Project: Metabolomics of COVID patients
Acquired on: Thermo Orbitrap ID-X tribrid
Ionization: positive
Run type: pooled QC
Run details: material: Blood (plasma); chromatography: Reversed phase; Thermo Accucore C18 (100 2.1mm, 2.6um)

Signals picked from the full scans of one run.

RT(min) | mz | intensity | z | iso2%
4.46 | 467.2389 | 1.9e5 | - | -
4.48 | 207.1492 | 8.1e5 | - | -
4.49 | 293.1073 | 9.2e5 | - | -
4.50 | 334.1861 | 1.0e6 | 1 | -
4.50 | 375.2026 | 9.2e5 | 1 | -
4.50 | 158.1176 | 5.8e5 | - | -
4.50 | 209.0380 | 5.7e5 | - | -
4.50 | 316.1545 | 3.8e5 | - | -
4.50 | 178.0841 | 1.9e5 | - | -
4.51 | 293.0884 | 1.3e6 | - | -
4.52 | 263.1391 | 4.0e5 | - | -
4.52 | 234.0796 | 3.2e5 | - | -
4.52 | 195.1128 | 2.9e5 | - | -
4.52 | 112.1122 | 1.8e5 | - | -
4.52 | 359.0070 | 1.6e5 | - | -
4.52 | 99.0443 | 2.4e5 | - | -
4.52 | 270.0408 | 1.9e5 | - | -
4.53 | 275.1392 | 1.2e6 | 2 | -
4.53 | 98.0966 | 9.1e5 | - | -
4.53 | 294.0958 | 8.3e5 | - | -
4.53 | 516.1148 | 5.0e5 | - | -
4.53 | 273.0381 | 3.7e5 | - | -
4.53 | 239.0877 | 3.1e5 | - | -
4.53 | 127.0390 | 3.1e5 | - | -
4.53 | 273.0760 | 2.0e5 | - | -
4.53 | 69.0337 | 1.7e5 | - | -
4.54 | 205.0820 | 1.4e6 | - | -
4.54 | 235.0853 | 7.8e5 | - | -
4.54 | 363.2003 | 7.1e5 | - | -
4.54 | 209.0687 | 4.8e5 | - | -
4.54 | 501.1502 | 3.5e5 | - | -
4.54 | 350.2072 | 3.4e5 | - | -
4.54 | 118.0500 | 3.0e5 | - | -
4.54 | 199.0915 | 2.5e5 | - | -
4.54 | 127.0885 | 2.1e5 | - | -
4.54 | 277.0858 | 2.0e5 | - | -
4.54 | 280.1625 | 1.9e5 | - | -
4.54 | 199.0726 | 1.6e5 | - | -
4.55 | 121.0649 | 2.6e5 | - | -
4.55 | 275.0336 | 1.6e5 | - | -
